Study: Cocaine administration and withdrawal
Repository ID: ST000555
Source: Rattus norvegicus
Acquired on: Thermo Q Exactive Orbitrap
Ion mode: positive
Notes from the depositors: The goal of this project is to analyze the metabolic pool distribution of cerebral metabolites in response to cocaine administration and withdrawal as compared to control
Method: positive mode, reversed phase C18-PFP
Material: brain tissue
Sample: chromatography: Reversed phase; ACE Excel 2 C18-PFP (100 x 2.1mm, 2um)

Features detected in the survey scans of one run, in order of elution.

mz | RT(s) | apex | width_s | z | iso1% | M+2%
258.0 | 302 | 1.1e5 | 2 | - | - | -
86.5 | 302 | 5.1e4 | 4 | - | - | -
263.1 | 302 | 4.9e4 | 3 | - | - | -
223.2 | 302 | 4.2e4 | 5 | - | - | -
300.1 | 303 | 1.2e5 | 2 | - | - | -
299.2 | 303 | 4.6e4 | 5 | - | - | -
182.1 | 303 | 3.9e4 | 28 | - | - | -
398.4 | 303 | 1.1e5 | 2 | 1 | 28 | -
195.1 | 303 | 1.0e5 | 3 | - | - | -
196.0 | 303 | 8.9e4 | 8 | - | - | -
483.8 | 303 | 4.3e4 | 4 | - | - | -
598.8 | 304 | 1.1e5 | 3 | - | - | -
271.2 | 304 | 1.1e5 | 2 | - | - | -
248.1 | 304 | 7.1e4 | 2 | - | - | -
533.4 | 304 | 3.9e4 | 2 | - | - | -
366.4 | 304 | 3.2e4 | 2 | - | - | -
335.2 | 304 | 1.5e5 | 2 | 1 | 26 | -
234.0 | 304 | 1.1e5 | 3 | - | - | -
239.2 | 304 | 7.5e4 | 2 | - | - | -
329.4 | 304 | 4.8e4 | 4 | - | - | -
563.5 | 304 | 4.5e4 | 3 | 1 | 46 | -
217.1 | 305 | 1.3e5 | 2 | 1 | 21 | -
424.4 | 305 | 5.4e4 | 2 | - | - | -
233.2 | 305 | 3.7e4 | 6 | - | - | -
145.1 | 305 | 1.5e5 | 2 | 1 | 14 | -
334.0 | 305 | 1.3e5 | 2 | - | - | -
389.2 | 305 | 8.9e4 | 2 | 1 | 39 | -
339.3 | 305 | 7.5e4 | 2 | - | - | -
391.2 | 305 | 5.8e4 | 3 | 1 | 31 | -
135.2 | 305 | 5.2e4 | 41 | - | - | -
373.2 | 305 | 4.4e4 | 3 | - | - | -
357.2 | 305 | 3.2e4 | 6 | - | - | -
368.4 | 305 | 7.1e4 | 2 | - | - | -
525.4 | 305 | 5.9e4 | 4 | - | - | -
369.4 | 305 | 3.5e4 | 3 | 1 | 34 | -
172.2 | 305 | 3.1e4 | 2 | - | - | -
284.0 | 306 | 1.1e5 | 2 | - | - | -
519.9 | 306 | 7.9e4 | 3 | - | - | -
394.4 | 306 | 3.3e4 | 7 | - | - | -
262.1 | 306 | 1.0e5 | 2 | - | - | -
454.2 | 306 | 8.0e4 | 1 | - | - | -
503.2 | 306 | 3.9e4 | 4 | - | - | -
196.8 | 307 | 1.2e5 | 23 | - | - | -
545.4 | 307 | 1.1e5 | 1 | 1 | 36 | -
347.2 | 307 | 8.0e4 | 2 | - | - | -
539.5 | 307 | 7.4e4 | 2 | - | - | -
340.6 | 307 | 4.2e4 | 4 | - | - | -
263.0 | 307 | 4.1e4 | 4 | - | - | -
383.5 | 307 | 3.1e4 | 2 | - | - | -
570.2 | 307 | 8.4e4 | 2 | - | - | -
342.9 | 307 | 7.6e4 | 2 | - | - | -
341.2 | 307 | 5.0e4 | 4 | - | - | -
575.5 | 307 | 3.6e4 | 3 | - | - | -
164.9 | 308 | 1.5e5 | 23 | - | - | -
512.0 | 308 | 4.0e4 | 1 | - | - | -
296.1 | 308 | 4.0e4 | 2 | - | - | -
414.4 | 308 | 4.0e4 | 2 | - | - | -
282.6 | 308 | 3.4e4 | 9 | - | - | -
228.4 | 308 | 7.4e4 | 2 | - | - | -
251.2 | 308 | 7.3e4 | 2 | - | - | -
279.1 | 308 | 6.5e4 | 3 | - | - | -
276.1 | 308 | 3.7e4 | 6 | - | - | -
277.2 | 308 | 3.6e4 | 6 | - | - | -
244.1 | 309 | 1.1e5 | 3 | - | - | -
245.2 | 309 | 8.1e4 | 4 | - | - | -
265.2 | 309 | 1.1e5 | 2 | 1 | 26 | -
225.1 | 309 | 9.1e4 | 2 | - | - | -
242.3 | 309 | 7.9e4 | 2 | - | - | -
259.3 | 309 | 7.4e4 | 2 | - | - | -
216.2 | 309 | 4.7e4 | 5 | - | - | -
591.4 | 309 | 4.7e4 | 3 | 1 | 35 | -
329.1 | 309 | 3.9e4 | 5 | - | - | -
226.2 | 309 | 3.1e4 | 3 | - | - | -
359.3 | 309 | 1.5e5 | 2 | - | - | -
243.1 | 309 | 9.6e4 | 2 | - | - | -
236.2 | 309 | 6.1e4 | 3 | - | - | -
232.1 | 309 | 4.8e4 | 5 | - | - | -
595.4 | 309 | 4.3e4 | 7 | - | - | -
344.1 | 309 | 4.2e4 | 3 | - | - | -
621.7 | 309 | 3.8e4 | 3 | 1 | 60 | -
353.4 | 309 | 3.3e4 | 3 | - | - | -
455.8 | 310 | 1.3e5 | 3 | - | - | -
377.8 | 310 | 9.5e4 | 2 | - | - | -
345.3 | 310 | 7.8e4 | 2 | - | - | -
649.5 | 310 | 5.3e4 | 3 | - | - | -
575.4 | 310 | 5.0e4 | 2 | - | - | -
454.7 | 310 | 4.6e4 | 2 | - | - | -
489.6 | 310 | 4.2e4 | 3 | - | - | -
457.1 | 310 | 3.9e4 | 3 | - | - | -
420.3 | 310 | 3.9e4 | 3 | - | - | -
268.7 | 310 | 3.6e4 | 3 | - | - | -
645.3 | 310 | 3.5e4 | 4 | - | - | -
603.4 | 310 | 3.4e4 | 3 | - | - | -
423.4 | 310 | 3.2e4 | 4 | - | - | -
488.0 | 310 | 3.2e4 | 3 | - | - | -
375.1 | 310 | 3.0e4 | 2 | - | - | -
646.5 | 310 | 1.3e5 | 2 | - | - | -
167.1 | 310 | 8.1e4 | 10 | - | - | -
322.4 | 310 | 7.0e4 | 2 | - | - | -
468.5 | 310 | 4.3e4 | 1 | - | - | -
213.2 | 310 | 4.0e4 | 7 | - | - | -
377.2 | 310 | 4.0e4 | 3 | - | - | -
376.1 | 310 | 3.9e4 | 5 | - | - | -
471.4 | 310 | 3.6e4 | 3 | - | - | -
198.1 | 311 | 9.4e4 | 21 | - | - | -
320.1 | 311 | 8.6e4 | 2 | - | - | -
466.2 | 311 | 5.7e4 | 2 | 1 | 46 | -
343.2 | 311 | 5.2e4 | 3 | - | - | -
574.2 | 311 | 4.2e4 | 3 | - | - | -
321.2 | 311 | 3.6e4 | 3 | - | - | -
297.2 | 311 | 1.1e5 | 2 | - | - | -
650.7 | 311 | 9.5e4 | 2 | 1 | 30 | 14
294.1 | 311 | 5.1e4 | 2 | - | - | -
611.7 | 311 | 4.9e4 | 3 | - | - | -
414.9 | 311 | 4.1e4 | 2 | - | - | -
96.2 | 311 | 1.4e5 | 4 | - | - | -
235.2 | 311 | 1.2e5 | 2 | - | - | -
105.1 | 311 | 7.6e4 | 19 | - | - | -
617.6 | 311 | 3.9e4 | 1 | - | - | -
191.2 | 311 | 3.5e4 | 10 | - | - | -
166.1 | 311 | 3.4e4 | 25 | - | - | -
342.0 | 312 | 9.6e4 | 2 | - | - | -
642.2 | 312 | 9.2e4 | 2 | 1 | 44 | 19
533.8 | 312 | 5.2e4 | 2 | 1 | 35 | -
679.5 | 312 | 5.2e4 | 3 | 1 | 41 | -
431.4 | 312 | 3.9e4 | 2 | - | - | -
539.2 | 312 | 3.5e4 | 8 | - | - | -
674.4 | 312 | 3.4e4 | 2 | 1 | 57 | -
456.4 | 312 | 1.0e5 | 2 | 1 | 42 | 17
281.2 | 313 | 7.3e4 | 3 | - | - | -
298.1 | 313 | 5.3e4 | 3 | - | - | -
260.1 | 313 | 7.3e4 | 2 | - | - | -
423.2 | 313 | 6.9e4 | 5 | - | - | -
219.2 | 313 | 4.3e4 | 2 | - | - | -
258.1 | 313 | 3.4e4 | 3 | - | - | -
365.2 | 314 | 4.2e4 | 3 | - | - | -
319.2 | 314 | 7.9e4 | 2 | - | - | -
285.2 | 314 | 6.3e4 | 2 | - | - | -
203.1 | 314 | 3.7e4 | 24 | - | - | -
270.3 | 314 | 3.5e4 | 3 | - | - | -
282.2 | 314 | 3.4e4 | 7 | - | - | -
256.3 | 314 | 3.2e4 | 10 | - | - | -
670.3 | 314 | 3.1e4 | 4 | - | - | -
332.1 | 315 | 1.3e5 | 2 | - | - | -
245.0 | 315 | 1.2e5 | 2 | - | - | -
267.3 | 315 | 7.7e4 | 2 | - | - | -
268.2 | 315 | 6.6e4 | 2 | - | - | -
227.2 | 315 | 5.8e4 | 3 | - | - | -
274.1 | 315 | 5.1e4 | 9 | - | - | -
445.3 | 315 | 4.7e4 | 5 | - | - | -
732.3 | 315 | 3.9e4 | 2 | 1 | 53 | -
737.7 | 315 | 3.7e4 | 2 | 1 | 64 | -
439.8 | 315 | 3.1e4 | 2 | - | - | -
95.9 | 315 | 7.0e4 | 3 | - | - | -
429.3 | 315 | 4.3e4 | 2 | - | - | -
460.1 | 315 | 3.6e4 | 4 | - | - | -
612.7 | 315 | 3.2e4 | 5 | 1 | 54 | -
422.2 | 315 | 3.2e4 | 7 | - | - | -
313.1 | 315 | 1.4e5 | 2 | - | - | -
461.3 | 315 | 1.4e5 | 2 | 1 | 33 | -
289.1 | 315 | 1.3e5 | 2 | - | - | -
463.3 | 315 | 8.5e4 | 2 | - | - | -
420.0 | 315 | 8.0e4 | 2 | 1 | 35 | -
450.1 | 315 | 5.2e4 | 2 | - | - | -
388.0 | 315 | 5.1e4 | 2 | - | - | -
392.2 | 315 | 4.9e4 | 2 | - | - | -
451.1 | 315 | 4.0e4 | 2 | - | - | -
425.2 | 315 | 3.9e4 | 4 | - | - | -
465.3 | 315 | 3.9e4 | 3 | - | - | -
367.4 | 315 | 3.1e4 | 3 | - | - | -
417.0 | 316 | 3.7e4 | 2 | - | - | -
272.0 | 317 | 1.5e5 | 2 | - | - | -
299.3 | 317 | 8.2e4 | 2 | - | - | -
205.2 | 317 | 5.9e4 | 16 | - | - | -
255.1 | 317 | 5.8e4 | 4 | - | - | -
616.6 | 317 | 4.8e4 | 2 | - | - | -
578.9 | 317 | 4.4e4 | 2 | - | - | -
573.2 | 317 | 3.7e4 | 3 | - | - | -
149.1 | 317 | 3.5e4 | 4 | - | - | -
650.7 | 317 | 3.1e4 | 2 | - | - | -
288.2 | 317 | 7.0e4 | 10 | - | - | -
95.6 | 317 | 5.2e4 | 10 | - | - | -
338.2 | 317 | 3.8e4 | 3 | - | - | -
399.2 | 317 | 5.4e4 | 2 | - | - | -
538.2 | 317 | 5.2e4 | 3 | - | - | -
470.3 | 317 | 3.3e4 | 2 | - | - | -
200.2 | 318 | 5.8e4 | 9 | - | - | -
104.3 | 318 | 5.3e4 | 8 | - | - | -
119.1 | 318 | 3.8e4 | 23 | - | - | -
88.2 | 318 | 3.1e4 | 20 | - | - | -
200.9 | 318 | 1.0e5 | 7 | - | - | -
269.2 | 318 | 3.8e4 | 4 | - | - | -
358.2 | 318 | 3.7e4 | 5 | - | - | -
619.6 | 318 | 3.6e4 | 3 | - | - | -
466.3 | 318 | 3.1e4 | 5 | - | - | -
345.3 | 319 | 1.5e5 | 2 | 1 | 38 | -
180.2 | 319 | 7.9e4 | 8 | - | - | -
522.7 | 319 | 7.1e4 | 2 | - | - | -
323.2 | 319 | 4.5e4 | 2 | - | - | -
264.2 | 319 | 3.7e4 | 5 | - | - | -
691.6 | 319 | 3.1e4 | 2 | - | - | -
308.2 | 319 | 3.8e4 | 6 | - | - | -
330.2 | 320 | 6.0e4 | 4 | - | - | -
96.1 | 320 | 1.4e5 | 5 | - | - | -
295.3 | 320 | 7.2e4 | 8 | - | - | -
273.1 | 320 | 5.9e4 | 7 | - | - | -
419.3 | 320 | 4.5e4 | 3 | - | - | -
287.3 | 320 | 3.8e4 | 8 | - | - | -
257.1 | 320 | 3.7e4 | 16 | - | - | -
352.2 | 320 | 3.5e4 | 4 | - | - | -
286.1 | 320 | 3.4e4 | 3 | - | - | -
206.2 | 320 | 1.2e5 | 2 | - | - | -
403.1 | 320 | 7.7e4 | 2 | 1 | 28 | -
718.2 | 320 | 5.4e4 | 2 | - | - | -
252.2 | 320 | 4.0e4 | 2 | - | - | -
207.3 | 320 | 3.6e4 | 4 | - | - | -
550.8 | 321 | 1.3e5 | 2 | 1 | 40 | -
260.0 | 321 | 7.7e4 | 2 | - | - | -
357.3 | 321 | 5.6e4 | 4 | - | - | -
401.4 | 321 | 4.5e4 | 6 | - | - | -
315.2 | 321 | 4.5e4 | 5 | - | - | -
396.3 | 321 | 3.2e4 | 5 | - | - | -
662.2 | 321 | 7.9e4 | 2 | - | - | -
289.1 | 321 | 4.6e4 | 3 | - | - | -
621.6 | 321 | 4.1e4 | 6 | - | - | -
302.2 | 321 | 4.0e4 | 8 | - | - | -
293.2 | 321 | 4.0e4 | 7 | - | - | -
243.1 | 321 | 3.4e4 | 3 | - | - | -
304.1 | 322 | 1.3e5 | 2 | - | - | -
312.3 | 322 | 7.3e4 | 2 | - | - | -
309.3 | 322 | 5.1e4 | 2 | - | - | -
303.3 | 322 | 3.4e4 | 5 | - | - | -
664.4 | 322 | 3.3e4 | 3 | - | - | -
581.4 | 322 | 3.1e4 | 4 | 1 | 57 | -
101.2 | 322 | 1.3e5 | 19 | - | - | -
444.2 | 322 | 9.1e4 | 2 | - | - | -
405.4 | 322 | 8.5e4 | 3 | 1 | 15 | -
610.4 | 322 | 8.3e4 | 2 | 1 | 25 | -
476.3 | 322 | 6.9e4 | 3 | - | - | -
638.3 | 322 | 6.8e4 | 2 | - | - | -
488.2 | 322 | 6.3e4 | 3 | - | - | -
300.2 | 322 | 6.2e4 | 6 | - | - | -
400.4 | 322 | 5.1e4 | 2 | - | - | -
356.3 | 322 | 5.0e4 | 1 | - | - | -
489.4 | 322 | 4.8e4 | 3 | - | - | -
160.3 | 322 | 4.7e4 | 8 | - | - | -
537.6 | 322 | 4.0e4 | 8 | - | - | -
577.4 | 322 | 3.6e4 | 5 | - | - | -
660.2 | 322 | 3.3e4 | 5 | 1 | 64 | -
214.3 | 323 | 8.5e4 | 2 | - | - | -
532.4 | 323 | 4.1e4 | 2 | - | - | -
493.2 | 323 | 1.0e5 | 3 | - | - | -
244.2 | 323 | 8.3e4 | 2 | - | - | -
254.0 | 323 | 7.8e4 | 5 | - | - | -
523.2 | 323 | 7.4e4 | 2 | - | - | -
550.1 | 323 | 4.4e4 | 2 | - | - | -
470.6 | 323 | 3.8e4 | 3 | - | - | -
548.1 | 323 | 3.2e4 | 2 | - | - | -
522.2 | 323 | 1.2e5 | 2 | - | - | -
533.5 | 323 | 1.2e5 | 2 | 1 | 37 | -
236.3 | 323 | 1.1e5 | 2 | - | - | -
535.3 | 323 | 9.7e4 | 2 | - | - | -
497.3 | 323 | 8.2e4 | 2 | - | - | -
245.2 | 323 | 7.4e4 | 2 | - | - | -
228.4 | 323 | 5.3e4 | 2 | - | - | -
514.2 | 323 | 4.6e4 | 4 | - | - | -
549.3 | 323 | 4.6e4 | 2 | - | - | -
471.5 | 323 | 4.5e4 | 2 | - | - | -
464.3 | 323 | 4.1e4 | 7 | - | - | -
931.4 | 323 | 3.9e4 | 2 | - | - | -
237.2 | 323 | 3.8e4 | 2 | - | - | -
246.2 | 323 | 3.3e4 | 3 | - | - | -
735.4 | 323 | 3.1e4 | 3 | - | - | -
342.1 | 324 | 1.5e5 | 2 | 1 | 23 | -
266.2 | 324 | 1.2e5 | 2 | - | - | -
614.3 | 324 | 8.3e4 | 2 | 1 | 55 | -
347.4 | 324 | 5.2e4 | 3 | - | - | -
491.5 | 324 | 4.3e4 | 4 | - | - | -
249.3 | 324 | 4.2e4 | 3 | - | - | -
468.4 | 324 | 4.0e4 | 4 | - | - | -
498.3 | 324 | 9.3e4 | 2 | 1 | 42 | -
540.3 | 324 | 9.3e4 | 2 | - | - | -
305.3 | 324 | 5.9e4 | 2 | - | - | -
541.3 | 324 | 5.8e4 | 2 | - | - | -
303.2 | 324 | 4.5e4 | 2 | - | - | -
307.2 | 324 | 3.8e4 | 7 | - | - | -
334.2 | 324 | 3.4e4 | 2 | - | - | -
376.2 | 324 | 3.2e4 | 4 | - | - | -
351.3 | 325 | 7.2e4 | 2 | - | - | -
288.2 | 325 | 5.1e4 | 3 | - | - | -
269.2 | 325 | 3.2e4 | 9 | - | - | -
664.3 | 325 | 6.9e4 | 2 | - | - | -
114.2 | 325 | 5.5e4 | 5 | - | - | -
665.4 | 325 | 5.2e4 | 3 | - | - | -
185.2 | 325 | 5.0e4 | 5 | - | - | -
302.1 | 325 | 4.9e4 | 4 | - | - | -
186.1 | 325 | 4.8e4 | 5 | - | - | -
865.5 | 325 | 3.7e4 | 3 | - | - | -
276.1 | 325 | 3.5e4 | 2 | - | - | -
538.2 | 325 | 3.2e4 | 4 | - | - | -
474.3 | 326 | 1.2e5 | 2 | 1 | 30 | -
317.4 | 326 | 1.0e5 | 2 | - | - | -
299.2 | 326 | 9.4e4 | 2 | - | - | -
283.2 | 326 | 6.3e4 | 4 | 1 | 32 | -
816.7 | 326 | 5.3e4 | 1 | - | - | -
274.3 | 326 | 5.1e4 | 2 | - | - | -
160.4 | 326 | 4.0e4 | 3 | - | - | -
898.5 | 326 | 3.5e4 | 3 | - | - | -
385.4 | 326 | 3.5e4 | 3 | - | - | -
888.4 | 326 | 3.5e4 | 2 | 1 | 50 | -
363.2 | 326 | 3.3e4 | 3 | - | - | -
689.7 | 326 | 3.2e4 | 5 | - | - | -
300.9 | 326 | 1.2e5 | 2 | - | - | -
323.4 | 326 | 1.1e5 | 2 | 1 | 25 | -
196.1 | 326 | 4.3e4 | 4 | - | - | -
815.6 | 326 | 3.7e4 | 3 | - | - | -
718.6 | 326 | 3.7e4 | 3 | - | - | -
655.3 | 326 | 3.6e4 | 4 | - | - | -
620.6 | 326 | 3.2e4 | 2 | - | - | -
480.4 | 326 | 3.1e4 | 4 | - | - | -
674.4 | 326 | 3.1e4 | 3 | 1 | 61 | -
640.3 | 327 | 1.5e5 | 2 | 1 | 51 | -
167.1 | 327 | 6.0e4 | 5 | - | - | -
639.5 | 327 | 4.6e4 | 4 | - | - | -
601.6 | 327 | 4.3e4 | 2 | - | - | -
723.4 | 327 | 3.3e4 | 4 | - | - | -
864.6 | 327 | 3.2e4 | 3 | - | - | -
728.5 | 327 | 3.0e4 | 4 | - | - | -
634.3 | 327 | 8.3e4 | 2 | 1 | 39 | -
678.6 | 327 | 6.4e4 | 2 | - | - | -
344.2 | 327 | 5.4e4 | 2 | 1 | 32 | -
591.4 | 327 | 5.2e4 | 4 | - | - | -
586.4 | 327 | 4.4e4 | 2 | - | - | -
681.9 | 327 | 3.3e4 | 6 | - | - | -
630.3 | 327 | 3.2e4 | 4 | - | - | -
349.2 | 327 | 3.1e4 | 4 | - | - | -
590.4 | 327 | 8.3e4 | 2 | - | - | -
415.3 | 327 | 5.5e4 | 2 | - | - | -
552.5 | 327 | 3.8e4 | 2 | - | - | -
463.4 | 328 | 6.9e4 | 3 | - | - | -
458.4 | 328 | 6.6e4 | 2 | - | - | -
288.5 | 328 | 6.1e4 | 6 | - | - | -
419.4 | 328 | 5.9e4 | 2 | - | - | -
551.5 | 328 | 5.4e4 | 4 | - | - | -
459.4 | 328 | 5.1e4 | 4 | - | - | -
378.3 | 328 | 1.0e5 | 2 | - | - | -
775.6 | 328 | 1.0e5 | 2 | - | - | -
996.6 | 328 | 6.2e4 | 3 | - | - | -
414.2 | 328 | 5.4e4 | 3 | - | - | -
917.5 | 328 | 4.9e4 | 2 | - | - | -
918.4 | 328 | 4.6e4 | 2 | 1 | 64 | -
916.4 | 328 | 3.6e4 | 4 | - | - | -
481.4 | 328 | 3.0e4 | 4 | - | - | -
955.1 | 329 | 9.4e4 | 2 | - | - | -
477.7 | 329 | 8.5e4 | 4 | - | - | -
773.4 | 329 | 7.5e4 | 1 | - | - | -
287.9 | 329 | 4.8e4 | 3 | - | - | -
772.4 | 329 | 4.5e4 | 3 | - | - | -
771.2 | 329 | 3.5e4 | 3 | - | - | -
882.6 | 329 | 3.4e4 | 3 | - | - | -
272.4 | 329 | 9.2e4 | 2 | - | - | -
570.4 | 329 | 9.0e4 | 2 | 1 | 42 | -
281.4 | 329 | 8.6e4 | 4 | - | - | -
511.5 | 329 | 6.1e4 | 3 | - | - | -
282.5 | 329 | 5.3e4 | 6 | - | - | -
593.4 | 329 | 3.3e4 | 3 | - | - | -
273.3 | 329 | 1.0e5 | 2 | - | - | -
569.3 | 329 | 9.9e4 | 2 | - | - | -
606.2 | 329 | 9.8e4 | 2 | - | - | -
280.2 | 329 | 9.2e4 | 2 | - | - | -
268.3 | 329 | 9.0e4 | 2 | - | - | -
469.5 | 329 | 7.2e4 | 2 | 1 | 44 | -
282.2 | 329 | 7.0e4 | 2 | - | - | -
607.2 | 329 | 6.9e4 | 3 | - | - | -
264.4 | 329 | 6.8e4 | 3 | - | - | -
594.2 | 329 | 5.5e4 | 2 | - | - | -
251.3 | 329 | 5.4e4 | 2 | - | - | -
551.2 | 329 | 4.4e4 | 6 | - | - | -
550.3 | 329 | 3.7e4 | 2 | - | - | -
605.5 | 330 | 1.2e5 | 2 | - | - | -
881.8 | 330 | 6.5e4 | 3 | - | - | -
903.9 | 330 | 5.8e4 | 5 | - | - | -
620.3 | 330 | 4.7e4 | 3 | 1 | 53 | -
880.8 | 330 | 3.5e4 | 4 | - | - | -
460.2 | 330 | 3.3e4 | 3 | - | - | -
466.3 | 330 | 4.9e4 | 2 | - | - | -
616.4 | 330 | 4.3e4 | 4 | - | - | -
509.5 | 330 | 3.3e4 | 4 | - | - | -
488.3 | 330 | 3.1e4 | 6 | - | - | -
702.4 | 330 | 3.3e4 | 2 | - | - | -
294.2 | 331 | 1.3e5 | 2 | - | - | -
299.4 | 331 | 1.2e5 | 2 | - | - | -
277.3 | 331 | 4.9e4 | 2 | - | - | -
295.2 | 331 | 4.6e4 | 2 | - | - | -
568.5 | 331 | 3.9e4 | 2 | - | - | -
546.4 | 331 | 7.3e4 | 2 | - | - | -
200.9 | 331 | 5.5e4 | 5 | - | - | -
314.2 | 331 | 3.4e4 | 2 | - | - | -
334.2 | 331 | 3.2e4 | 5 | - | - | -
664.4 | 332 | 9.8e4 | 3 | 1 | 51 | -
